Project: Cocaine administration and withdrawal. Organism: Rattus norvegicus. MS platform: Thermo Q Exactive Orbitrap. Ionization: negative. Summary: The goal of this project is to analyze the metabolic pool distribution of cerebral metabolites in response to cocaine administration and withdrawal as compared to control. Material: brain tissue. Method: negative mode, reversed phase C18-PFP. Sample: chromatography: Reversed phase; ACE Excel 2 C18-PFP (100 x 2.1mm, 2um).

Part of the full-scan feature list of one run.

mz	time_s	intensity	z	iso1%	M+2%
283.0	39	4.5e4	-	-	-
329.9	39	4.2e4	-	-	-
145.0	40	8.7e5	-	-	-
214.0	40	7.6e5	1	7	2
267.0	40	9.0e4	-	-	-
88.0	40	8.7e4	-	-	-
260.9	40	8.0e4	-	-	-
388.9	40	5.2e4	-	-	-
251.0	40	4.4e4	-	-	-
892.3	40	3.9e4	-	-	-
420.0	40	3.9e4	-	-	-
457.9	40	3.6e4	1	47	-
291.2	40	3.6e4	-	-	-
118.0	40	2.8e5	-	-	-
305.1	40	1.4e5	1	19	29
862.9	40	4.1e4	1	64	-
332.1	40	2.3e5	-	-	-
298.0	40	1.7e5	1	20	9
286.1	40	9.0e4	-	-	-
318.0	40	8.9e4	-	-	-
388.0	40	6.4e4	-	-	-
400.9	40	6.1e4	1	44	-
331.1	40	6.1e4	-	-	-
304.2	40	5.5e4	-	-	-
285.0	40	4.3e4	-	-	-
432.0	40	3.7e4	-	-	-
179.0	41	2.2e6	1	7	2
185.1	41	3.4e5	-	-	-
325.0	41	3.0e5	1	18	7
161.0	41	1.9e5	1	12	-
113.0	41	1.0e5	-	-	-
184.1	41	9.7e4	-	-	-
143.0	41	8.3e4	-	-	-
402.9	41	8.2e4	-	-	-
394.0	41	7.7e4	1	38	21
278.9	41	7.2e4	-	-	-
117.0	41	6.7e4	-	-	-
225.0	41	6.6e4	-	-	-
436.0	41	5.0e4	1	44	-
105.0	41	4.4e4	-	-	-
268.0	41	4.2e4	-	-	-
186.1	41	9.1e5	1	9	-
366.0	41	5.3e5	1	18	8
359.0	41	4.4e5	1	14	-
89.0	41	3.3e5	-	-	-
119.0	41	2.1e5	1	8	-
373.0	41	2.0e5	1	23	15
365.2	41	1.4e5	-	-	-
101.0	41	1.3e5	1	13	16
404.0	41	1.2e5	1	29	15
397.0	41	1.2e5	1	27	-
372.1	41	7.7e4	-	-	-
358.2	41	6.5e4	-	-	-
93.0	41	5.6e4	-	-	-
149.1	41	5.6e4	-	-	-
232.1	41	5.6e4	-	-	-
263.0	41	5.4e4	1	24	-
222.1	41	5.3e4	-	-	-
382.0	41	5.0e4	-	-	-
90.0	41	5.0e4	-	-	-
252.0	41	4.6e4	-	-	-
411.1	41	4.4e4	-	-	-
344.0	42	3.0e5	1	13	-
164.0	42	2.6e5	1	11	12
351.1	42	1.7e5	1	25	-
128.0	42	3.4e5	-	-	-
308.0	42	2.2e5	1	14	12
87.0	42	1.9e5	-	-	-
376.1	42	1.6e5	-	-	-
315.0	42	1.5e5	1	16	-
353.1	42	6.9e4	-	-	-
354.1	42	4.4e4	-	-	-
384.8	42	4.3e4	-	-	-
357.1	42	1.2e5	-	-	-
347.0	42	7.1e4	1	25	-
540.6	42	7.0e4	-	-	-
173.1	43	2.6e5	-	-	-
540.0	43	3.7e4	-	-	-
167.0	43	4.9e6	1	7	1
335.0	43	2.1e6	1	13	2
670.4	43	1.5e5	1	20	-
676.5	43	8.2e4	1	22	-
844.1	44	4.2e4	-	-	-
91.0	44	2.6e6	1	4	-
135.0	44	4.2e5	1	8	6
154.0	44	4.0e5	1	12	1
183.1	44	7.2e4	-	-	-
322.0	44	5.8e4	-	-	-
509.0	45	5.9e5	1	22	5
496.1	45	2.3e5	1	27	8
161.0	45	1.9e5	1	8	3
386.9	45	4.8e4	-	-	-
340.9	45	6.7e5	1	15	4
683.0	45	4.6e5	1	34	9
515.2	45	1.5e5	1	25	6
221.1	45	5.8e4	-	-	-
281.0	45	4.0e4	1	11	-
114.0	45	3.8e5	1	9	-
166.0	46	7.3e4	-	-	-
845.0	46	5.6e4	1	51	-
158.1	46	4.0e4	-	-	-
225.1	47	6.0e4	1	13	-
658.1	47	3.6e4	1	30	15
502.4	48	6.0e4	-	-	-
316.2	48	3.8e4	-	-	-
251.1	48	3.8e4	-	-	-
253.1	48	1.7e6	1	10	2
507.0	48	2.7e5	1	18	-
299.1	48	6.7e4	1	16	4
408.0	48	4.6e4	1	21	-
427.1	49	1.4e5	1	18	6
756.8	49	4.5e4	1	44	14
173.1	49	1.3e5	1	14	-
677.1	50	1.2e5	1	27	8
503.0	51	1.2e6	1	19	5
549.0	51	6.4e4	1	28	6
389.1	51	7.5e4	1	16	3
197.0	52	4.8e4	1	8	-
116.0	52	3.6e5	1	7	1
179.0	53	1.6e5	1	8	-
222.1	53	3.8e4	1	14	7
151.0	55	2.7e5	1	8	1
304.1	55	1.2e5	1	12	8
235.1	55	5.0e4	-	-	-
665.0	57	8.1e5	1	24	7
382.2	57	3.9e4	1	22	-
415.2	59	2.2e5	1	17	4
665.1	61	6.9e5	1	25	7
283.1	61	8.5e4	1	13	5
201.1	61	4.5e4	1	14	-
867.1	61	4.4e4	1	34	9
305.1	62	4.7e4	1	10	3
181.0	63	1.1e5	1	7	-
363.0	63	6.9e4	1	16	3
192.0	64	4.5e4	-	-	-
817.1	65	4.4e4	1	30	14
151.0	65	7.0e5	1	8	5
302.9	65	7.3e4	1	15	-
631.1	65	4.2e4	1	30	24
979.0	66	2.0e5	1	36	16
148.1	66	7.0e4	1	9	-
349.2	66	8.5e4	1	17	4
357.1	66	5.3e4	1	14	9
976.0	66	4.0e4	1	36	-
253.0	68	3.7e4	-	-	-
122.0	68	5.8e4	1	7	-
183.0	68	4.4e4	-	-	-
827.1	69	1.2e6	1	33	10
299.1	71	3.6e4	1	11	4
168.0	75	8.4e4	1	11	-
989.2	78	1.7e6	1	38	13
494.2	78	4.7e4	1	15	6
242.1	79	1.3e5	-	-	-
818.4	83	3.9e5	1	17	1
737.4	83	1.1e5	1	23	5
236.1	83	7.3e4	1	12	4
899.4	83	3.4e5	1	20	-
130.0	83	2.8e5	1	9	1
278.1	84	3.2e5	1	10	3
980.5	84	3.2e5	1	28	4
557.0	84	1.9e5	1	21	5
318.1	84	1.4e5	1	15	8
522.9	86	4.6e4	1	22	5
243.0	86	1.3e6	1	10	2
486.9	86	5.3e5	1	21	4
111.0	86	3.7e5	-	-	-
393.1	86	8.3e4	1	19	9
386.1	86	5.5e4	1	16	7
289.0	86	3.6e4	1	33	7
133.0	86	8.2e5	1	8	-
377.1	86	6.6e4	1	22	4
130.0	87	3.6e5	1	8	-
179.0	87	4.0e4	1	13	-
422.9	87	3.8e4	1	21	5
462.0	87	1.1e5	1	20	5
310.1	87	3.6e4	1	14	9
218.1	88	1.4e6	1	10	2
437.0	88	3.7e5	1	17	4
374.1	88	4.2e4	1	19	-
257.1	88	9.0e4	1	12	-
232.0	88	7.2e4	1	13	4
476.0	88	6.0e4	1	25	5
501.2	89	4.5e4	1	24	-
384.1	89	8.8e4	1	20	-
247.0	90	1.1e5	1	13	6
443.2	91	2.6e5	1	21	5
350.1	91	3.7e4	1	16	14
314.2	92	7.7e4	1	18	-
216.0	92	5.0e4	1	12	-
811.0	93	5.3e4	1	32	10
405.2	93	2.4e5	1	16	4
673.1	93	1.7e5	1	35	-
267.1	94	3.6e6	1	12	2
535.0	94	6.9e5	1	20	4
802.8	94	4.0e5	1	38	9
275.2	94	1.6e5	1	13	4
802.2	94	8.5e4	-	-	-
135.0	94	5.6e4	1	7	-
542.8	94	4.9e4	1	29	5
330.1	94	3.8e4	1	12	-
429.1	95	1.9e5	1	22	4
697.1	95	1.3e5	1	28	-
283.1	96	1.4e5	1	21	3
380.2	96	1.9e5	1	18	5
282.1	97	9.5e5	-	-	-
565.1	97	1.0e5	1	24	-
847.9	97	8.5e4	1	46	12
412.2	97	7.5e4	1	21	9
170.1	97	4.2e4	-	-	-
203.0	97	6.5e4	1	11	-
251.1	99	4.1e4	-	-	-
344.0	100	3.8e4	1	22	-
210.0	101	8.6e4	1	11	3
274.1	101	6.5e4	1	15	4
933.4	101	6.2e4	1	47	14
157.1	101	4.0e4	1	12	5
369.1	103	1.8e5	1	21	4
416.2	106	1.1e5	1	19	9
279.1	106	4.9e4	1	20	-
267.1	107	1.6e5	1	15	6
426.2	107	5.7e4	1	22	-
535.0	107	3.9e4	1	27	11
369.2	108	2.0e5	1	18	5
584.4	109	5.6e4	-	-	-
661.8	109	4.2e4	1	23	7
585.1	109	4.6e5	1	26	5
292.1	109	4.5e5	1	15	2
207.1	109	9.6e4	-	-	-
607.3	109	3.8e4	1	40	-
395.2	110	9.4e4	1	16	10
233.0	110	4.6e5	1	8	6
243.1	110	4.5e4	1	11	-
296.1	111	9.1e4	1	16	-
364.2	112	6.6e4	1	21	10
411.2	113	6.3e4	1	22	-
453.2	114	3.8e4	-	-	-
172.1	116	1.1e6	1	10	1
345.1	116	5.4e4	1	25	5
218.0	116	4.9e4	-	-	-
715.4	116	3.7e4	1	55	-
171.3	116	1.1e5	-	-	-
549.2	116	8.3e4	1	21	16
368.2	117	1.0e5	-	-	-
369.1	117	4.6e4	1	21	8
164.1	118	7.2e5	1	11	1
274.1	118	4.8e5	1	13	6
434.1	118	8.1e4	1	25	10
217.0	118	1.3e5	1	10	9
266.0	120	5.2e4	1	17	11
680.3	121	6.4e4	1	40	10
694.6	121	3.8e4	1	20	-
345.1	122	7.8e4	1	19	8
592.1	122	4.3e4	1	24	-
518.2	124	5.3e5	1	24	6
258.1	124	1.4e5	1	13	-
777.1	124	8.1e4	1	38	15
235.1	124	5.5e4	1	15	-
680.2	125	6.8e4	1	29	-
188.0	127	3.2e5	1	12	-
144.0	127	5.1e4	1	12	-
326.1	128	1.8e5	1	15	3
518.3	129	1.4e5	1	26	-
683.0	129	8.3e4	1	29	-
874.9	129	1.2e5	1	31	15
356.1	130	2.6e6	1	17	3
712.9	130	1.5e6	1	30	8
712.3	130	2.6e5	-	-	-
194.1	130	5.6e4	-	-	-
943.8	130	4.5e4	1	25	27
565.0	130	6.0e5	1	29	5
564.2	130	2.1e5	-	-	-
722.0	130	2.0e5	1	41	-
395.2	130	4.6e4	1	42	14
796.0	130	4.5e4	-	-	-
208.1	131	3.0e6	1	13	2
417.1	131	7.7e5	1	24	6
365.1	131	3.6e5	1	19	4
207.2	131	3.1e5	-	-	-
416.3	131	2.3e5	-	-	-
573.9	131	1.5e5	1	50	-
439.3	131	6.1e4	1	24	5
648.3	131	4.8e4	1	62	-
731.2	131	4.6e4	-	-	-
549.2	131	7.8e4	1	45	-
412.1	131	3.3e5	1	25	-
272.1	131	1.2e5	1	15	6
411.2	131	7.4e4	-	-	-
569.0	131	7.0e4	1	22	9
340.0	131	5.0e4	1	14	-
559.7	131	4.2e4	1	36	-
638.3	131	3.6e4	1	54	26
203.1	132	2.3e6	1	13	1
544.1	132	2.6e5	1	32	6
427.3	132	1.2e5	1	23	-
551.2	132	4.0e4	1	49	27
407.0	132	7.5e5	1	24	4
429.2	132	8.9e4	1	30	8
518.2	132	4.9e4	1	29	22
839.2	132	4.9e4	1	45	-
633.3	133	7.5e4	1	54	27
222.0	133	6.7e4	1	13	-
241.2	133	4.6e4	1	20	7
258.1	133	4.0e4	1	26	-
356.2	135	3.4e5	1	18	8
712.9	135	8.9e4	1	35	14
416.2	135	3.6e4	1	38	-
249.1	137	2.1e5	1	14	2
701.6	137	4.4e4	1	21	-
194.0	139	2.8e5	1	13	2
122.0	143	4.6e4	1	9	-
389.1	143	5.8e4	1	11	8
269.1	145	4.8e4	1	17	8
231.0	148	5.0e4	1	14	-
224.1	148	4.6e4	-	-	-
309.1	155	7.0e4	1	20	6
414.1	157	1.6e5	1	25	7
858.2	158	4.5e4	1	34	-
389.2	159	3.7e5	1	16	9
424.1	160	3.9e4	1	25	-
225.2	161	6.6e4	1	15	-
446.1	163	7.7e4	1	22	10
814.9	164	5.2e4	1	48	13
414.1	165	2.0e5	1	25	6
187.0	165	1.0e5	1	9	6
400.2	167	3.9e5	1	22	4
800.9	167	9.0e4	1	42	14
422.2	167	5.4e4	1	24	-
739.1	170	7.7e4	1	25	-
200.0	174	1.7e6	1	10	1
398.9	174	7.7e5	1	29	19
419.1	174	1.2e5	1	22	-
821.0	174	1.2e5	1	40	-
818.9	174	9.3e4	1	71	-
421.1	174	8.5e4	1	27	20
822.9	174	5.5e4	1	44	24
471.2	174	4.7e4	1	36	16
618.2	174	4.4e4	1	64	-
198.0	175	4.9e6	1	11	-
396.9	175	1.1e6	1	33	-
620.2	175	7.8e4	1	34	-
181.0	175	4.7e4	1	19	29
736.0	176	2.2e5	1	33	-
738.1	176	9.1e4	1	29	7
443.9	176	6.8e4	1	25	-
474.2	176	4.3e4	1	26	16
360.1	176	7.9e5	1	17	-
362.1	176	2.5e5	1	16	4
245.1	176	2.4e5	1	13	3
898.1	176	1.1e5	1	42	-
537.1	176	1.0e5	1	37	17
900.1	176	4.7e4	1	40	12
783.2	176	4.4e4	1	43	22
371.1	176	4.1e4	1	24	-
720.9	176	4.0e5	1	42	-
605.9	176	1.3e5	1	38	-
607.9	176	6.3e4	1	22	-
723.0	177	2.3e5	1	35	27
743.1	177	5.8e4	1	47	-
745.2	177	4.8e4	1	43	-
736.0	180	7.7e4	1	30	21
255.1	181	6.9e5	1	15	3
750.9	181	2.9e5	1	37	18
375.1	181	5.5e4	1	28	-
773.1	181	4.0e4	1	37	-
265.1	185	4.9e5	1	15	6
530.9	185	1.2e5	1	27	12
293.1	186	1.6e5	1	15	7
226.0	188	1.1e5	1	21	-
242.0	189	8.8e5	1	14	-
244.0	189	8.5e5	1	10	1
486.8	189	3.2e5	1	29	-
484.8	189	1.8e5	-	-	-
488.8	189	1.3e5	-	-	-
486.1	189	1.0e5	-	-	-
509.0	189	8.8e4	1	23	-
511.1	189	4.7e4	1	25	8
507.0	189	4.1e4	-	-	-
528.3	189	1.6e5	1	28	7
337.1	197	4.4e4	1	22	5
895.0	207	3.1e5	1	30	3
952.9	207	8.8e4	1	7	3
895.5	208	1.2e5	-	-	-
850.6	208	7.2e4	1	42	7
952.2	208	6.1e4	-	-	-
596.7	208	5.3e4	1	5	-
937.4	208	3.7e4	-	-	-
329.3	209	4.9e4	1	25	-
798.8	216	4.9e4	1	12	-
451.4	217	1.3e5	1	32	6
513.1	217	1.0e5	1	36	9
933.9	222	4.0e4	1	30	9
881.6	224	4.0e4	1	19	-
257.2	225	4.2e4	1	18	6
869.5	229	5.3e4	1	54	16
457.2	230	7.4e4	1	23	10
665.7	230	4.1e4	-	-	-
796.1	234	4.6e4	1	25	-
597.0	235	5.8e4	1	3	-
647.7	236	5.4e4	-	-	-
863.9	236	4.1e4	-	-	-
